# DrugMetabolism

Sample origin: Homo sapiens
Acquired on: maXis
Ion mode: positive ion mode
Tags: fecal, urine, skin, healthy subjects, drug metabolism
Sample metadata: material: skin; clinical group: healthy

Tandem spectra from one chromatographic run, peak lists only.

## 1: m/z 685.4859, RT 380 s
* '87.040' '33.4'
* '99.076' '34.0'
* '108.083' '56.6'
* '115.073' '28.3'
* '117.087' '100.0'
* '175.130' '83.4'
* '228.818' '25.3'
* '232.114' '38.3'
* '233.173' '59.3'
* '244.163' '27.9'
* '325.219' '33.4'
* '380.248' '27.0'
* '467.305' '35.3'
* '679.457' '33.4'

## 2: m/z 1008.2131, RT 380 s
* '117.088' '96.5'
* '175.132' '93.9'
* '186.121' '67.3'
* '215.143' '91.2'
* '233.174' '83.8'
* '244.166' '94.6'
* '273.186' '94.0'
* '302.208' '100.0'
* '447.299' '71.4'
* '563.378' '67.6'
* '621.420' '84.9'
* '679.463' '80.6'
* '737.502' '79.9'
* '795.543' '95.1'

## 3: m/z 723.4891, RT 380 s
* '327.078' '5.2'
* '383.144' '7.9'
* '439.203' '7.6'
* '495.264' '22.0'
* '496.266' '9.9'
* '551.329' '30.2'
* '552.331' '16.1'
* '607.392' '51.0'
* '608.393' '20.5'
* '663.452' '100.0'
* '664.455' '48.7'
* '665.457' '7.6'
* '685.436' '24.1'
* '686.431' '6.8'

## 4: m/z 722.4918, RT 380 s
* '383.143' '4.1'
* '439.206' '6.6'
* '495.265' '11.5'
* '496.269' '4.2'
* '551.326' '18.3'
* '552.333' '6.6'
* '607.392' '30.9'
* '608.396' '12.2'
* '663.454' '100.0'
* '664.460' '38.7'
* '665.461' '8.8'
* '685.439' '10.7'

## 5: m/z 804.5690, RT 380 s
* '99.078' '52.1'
* '117.087' '100.0'
* '175.132' '81.5'
* '186.125' '43.0'
* '215.142' '90.9'
* '233.172' '83.0'
* '244.166' '39.4'
* '273.187' '71.8'
* '302.209' '62.1'
* '389.260' '68.2'
* '447.291' '57.3'
* '505.335' '57.3'
* '737.506' '57.6'
* '800.631' '51.2'

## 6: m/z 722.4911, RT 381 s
* '383.139' '4.7'
* '439.203' '6.4'
* '495.265' '18.6'
* '496.269' '6.8'
* '551.329' '29.6'
* '552.330' '7.7'
* '607.391' '37.9'
* '608.396' '17.0'
* '663.454' '100.0'
* '664.456' '52.6'
* '665.460' '10.8'
* '685.433' '12.2'

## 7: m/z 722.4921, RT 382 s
* '383.145' '6.3'
* '439.206' '9.1'
* '495.267' '22.3'
* '496.271' '6.6'
* '551.329' '29.8'
* '552.332' '12.6'
* '607.391' '47.5'
* '608.394' '21.7'
* '663.453' '100.0'
* '664.458' '52.6'
* '665.458' '10.5'
* '685.434' '11.0'

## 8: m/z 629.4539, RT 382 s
* '81.026' '52.5'
* '101.091' '17.4'
* '115.108' '69.3'
* '117.087' '29.7'
* '173.152' '100.0'
* '185.135' '37.6'
* '214.153' '85.2'
* '227.200' '31.6'
* '231.192' '36.2'
* '233.175' '31.6'
* '243.176' '43.1'
* '255.229' '21.9'
* '411.362' '13.4'
* '487.325' '11.9'

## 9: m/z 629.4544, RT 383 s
* '81.026' '39.5'
* '101.092' '13.5'
* '115.108' '63.1'
* '117.087' '46.2'
* '173.151' '94.1'
* '175.128' '17.5'
* '185.132' '76.6'
* '214.154' '100.0'
* '231.193' '30.2'
* '243.174' '29.1'
* '255.231' '26.3'
* '272.198' '27.1'
* '371.243' '14.3'
* '429.280' '14.7'

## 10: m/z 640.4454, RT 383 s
* '115.107' '1.0'
* '173.156' '2.7'
* '175.133' '1.0'
* '185.131' '2.4'
* '214.157' '1.5'
* '217.104' '0.9'
* '233.171' '0.7'
* '243.177' '1.7'
* '272.195' '1.3'
* '637.539' '0.7'
* '637.966' '2.9'
* '638.474' '1.6'
* '638.534' '1.0'
* '640.445' '100.0'

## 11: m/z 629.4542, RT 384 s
* '81.026' '42.8'
* '115.108' '62.6'
* '117.087' '31.8'
* '173.152' '87.9'
* '174.156' '13.3'
* '175.131' '13.0'
* '185.133' '69.3'
* '214.154' '100.0'
* '231.194' '32.4'
* '233.175' '16.3'
* '243.176' '44.0'
* '272.196' '15.3'
* '301.216' '10.8'
* '429.285' '10.3'

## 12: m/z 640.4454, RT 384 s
* '81.026' '0.6'
* '115.107' '0.9'
* '173.155' '1.6'
* '214.153' '1.3'
* '233.172' '0.5'
* '243.174' '1.3'
* '272.198' '0.8'
* '388.283' '0.6'
* '637.963' '3.1'
* '638.463' '1.5'
* '638.540' '0.6'
* '640.446' '100.0'

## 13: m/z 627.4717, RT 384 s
* '81.027' '46.2'
* '115.108' '68.4'
* '117.087' '38.2'
* '173.151' '100.0'
* '174.158' '10.8'
* '175.131' '28.1'
* '185.133' '53.6'
* '214.155' '86.5'
* '231.195' '24.4'
* '233.174' '23.8'
* '243.177' '37.3'
* '272.194' '20.9'
* '371.241' '11.9'
* '624.033' '28.2'

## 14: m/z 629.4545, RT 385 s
* '81.026' '38.4'
* '115.108' '65.1'
* '117.087' '36.8'
* '173.152' '100.0'
* '174.155' '11.3'
* '175.131' '18.0'
* '185.132' '63.4'
* '214.155' '89.8'
* '231.194' '31.2'
* '233.175' '17.1'
* '243.176' '39.8'
* '272.197' '23.7'
* '272.698' '10.3'
* '301.218' '11.5'

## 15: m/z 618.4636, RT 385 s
* '99.076' '7.9'
* '101.092' '7.7'
* '115.071' '9.3'
* '115.108' '47.6'
* '117.087' '100.0'
* '118.090' '5.4'
* '173.152' '51.7'
* '175.131' '62.5'
* '176.134' '7.4'
* '233.174' '29.5'
* '291.217' '14.9'
* '349.260' '7.1'
* '540.008' '15.2'
* '558.016' '5.3'

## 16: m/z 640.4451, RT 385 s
* '81.025' '0.5'
* '101.092' '0.6'
* '115.106' '1.6'
* '173.153' '2.9'
* '185.131' '1.1'
* '214.154' '1.0'
* '243.174' '0.8'
* '272.199' '0.6'
* '637.515' '0.6'
* '637.968' '2.2'
* '638.468' '2.8'
* '640.445' '100.0'

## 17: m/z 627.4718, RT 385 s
* '81.026' '32.7'
* '101.091' '12.8'
* '115.108' '75.0'
* '117.087' '29.6'
* '173.152' '100.0'
* '175.132' '19.0'
* '185.133' '53.9'
* '214.154' '68.2'
* '231.193' '29.7'
* '233.174' '17.8'
* '243.176' '22.8'
* '272.197' '18.5'
* '429.285' '13.9'
* '624.036' '20.5'

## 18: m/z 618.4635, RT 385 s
* '99.077' '6.9'
* '101.092' '14.2'
* '115.072' '9.0'
* '115.108' '59.4'
* '117.087' '100.0'
* '173.152' '52.8'
* '174.152' '8.1'
* '175.131' '61.4'
* '176.134' '6.8'
* '231.194' '6.9'
* '233.174' '32.3'
* '291.216' '12.8'
* '349.261' '6.1'
* '540.005' '9.9'

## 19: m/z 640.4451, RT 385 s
* '115.108' '1.8'
* '116.112' '0.5'
* '173.151' '2.0'
* '214.154' '1.1'
* '231.194' '0.6'
* '243.176' '1.1'
* '301.220' '0.7'
* '301.718' '0.5'
* '637.969' '1.4'
* '638.471' '1.9'
* '640.445' '100.0'

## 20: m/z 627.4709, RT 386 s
* '81.026' '44.0'
* '115.107' '66.6'
* '117.087' '36.5'
* '173.152' '100.0'
* '175.131' '14.2'
* '185.133' '50.5'
* '214.154' '67.0'
* '231.196' '26.0'
* '233.176' '13.9'
* '243.176' '29.0'
* '272.196' '20.9'
* '289.238' '14.9'
* '487.325' '11.1'
* '624.038' '14.4'

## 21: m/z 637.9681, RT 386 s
* '115.109' '62.3'
* '117.088' '25.3'
* '173.151' '77.1'
* '185.135' '19.2'
* '214.154' '67.9'
* '231.199' '36.7'
* '233.177' '15.2'
* '243.176' '43.7'
* '272.200' '24.4'
* '301.216' '14.0'
* '629.458' '15.5'
* '635.470' '14.4'
* '635.528' '34.2'
* '637.966' '100.0'

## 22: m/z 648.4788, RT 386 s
* '115.106' '44.4'
* '117.086' '74.8'
* '173.151' '44.7'
* '175.131' '65.5'
* '231.196' '12.5'
* '233.176' '26.4'
* '255.230' '35.2'
* '261.207' '12.4'
* '269.248' '16.2'
* '291.215' '21.8'
* '337.105' '100.0'
* '338.107' '16.2'
* '646.422' '35.0'
* '646.924' '30.2'

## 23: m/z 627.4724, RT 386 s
* '81.026' '46.2'
* '101.092' '14.3'
* '115.108' '80.8'
* '117.087' '34.2'
* '173.152' '100.0'
* '175.130' '18.2'
* '185.133' '74.3'
* '214.154' '99.3'
* '231.195' '31.7'
* '233.175' '21.7'
* '243.177' '44.2'
* '272.197' '27.0'
* '289.237' '11.0'
* '429.282' '10.9'

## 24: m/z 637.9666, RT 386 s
* '81.024' '9.9'
* '115.107' '62.3'
* '173.152' '93.8'
* '174.156' '15.1'
* '214.154' '75.9'
* '231.192' '15.6'
* '233.171' '11.0'
* '243.177' '29.9'
* '272.198' '28.1'
* '272.701' '16.3'
* '301.227' '12.5'
* '629.450' '16.3'
* '635.525' '35.4'
* '637.971' '100.0'

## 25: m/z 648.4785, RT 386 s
* '115.108' '25.2'
* '117.089' '39.0'
* '173.151' '47.9'
* '174.153' '10.9'
* '175.131' '53.4'
* '227.201' '11.1'
* '233.175' '47.2'
* '255.230' '13.4'
* '291.219' '10.5'
* '337.105' '100.0'
* '338.109' '19.8'
* '407.303' '9.7'
* '646.418' '11.2'
* '646.936' '13.4'

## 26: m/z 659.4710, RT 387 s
* '81.028' '19.5'
* '101.092' '19.5'
* '115.109' '35.2'
* '117.089' '43.5'
* '173.153' '81.1'
* '175.130' '34.5'
* '185.134' '17.2'
* '214.154' '45.1'
* '243.175' '38.3'
* '439.205' '46.6'
* '495.268' '70.4'
* '551.329' '95.6'
* '552.327' '27.2'
* '607.392' '100.0'

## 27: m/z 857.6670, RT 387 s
* '183.140' '1.5'
* '283.265' '7.3'
* '284.270' '2.5'
* '307.260' '2.4'
* '309.281' '4.8'
* '663.454' '1.8'
* '853.600' '1.5'
* '853.661' '2.1'
* '853.710' '2.9'
* '854.585' '2.7'
* '854.651' '2.1'
* '854.716' '2.1'
* '855.648' '10.3'
* '857.668' '100.0'

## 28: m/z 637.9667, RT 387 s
* '115.109' '47.7'
* '116.111' '14.7'
* '173.151' '69.6'
* '185.132' '24.8'
* '214.154' '48.3'
* '231.195' '22.9'
* '233.174' '18.6'
* '243.176' '30.8'
* '272.195' '39.5'
* '301.216' '23.1'
* '629.454' '23.0'
* '629.962' '13.9'
* '635.520' '44.6'
* '637.968' '100.0'

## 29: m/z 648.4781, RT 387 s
* '115.107' '35.9'
* '117.087' '48.8'
* '173.151' '49.3'
* '175.130' '25.3'
* '227.199' '9.8'
* '233.171' '15.8'
* '255.228' '9.8'
* '269.248' '9.6'
* '291.216' '9.0'
* '307.093' '6.9'
* '337.105' '100.0'
* '338.110' '13.4'
* '407.306' '6.7'
* '646.424' '17.2'

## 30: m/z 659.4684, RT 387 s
* '108.081' '38.1'
* '115.107' '58.2'
* '117.087' '59.8'
* '157.119' '24.7'
* '173.152' '61.1'
* '175.131' '53.8'
* '185.136' '26.5'
* '214.155' '58.5'
* '233.173' '33.6'
* '243.179' '26.4'
* '495.264' '75.3'
* '551.329' '91.4'
* '607.396' '100.0'
* '657.469' '23.0'
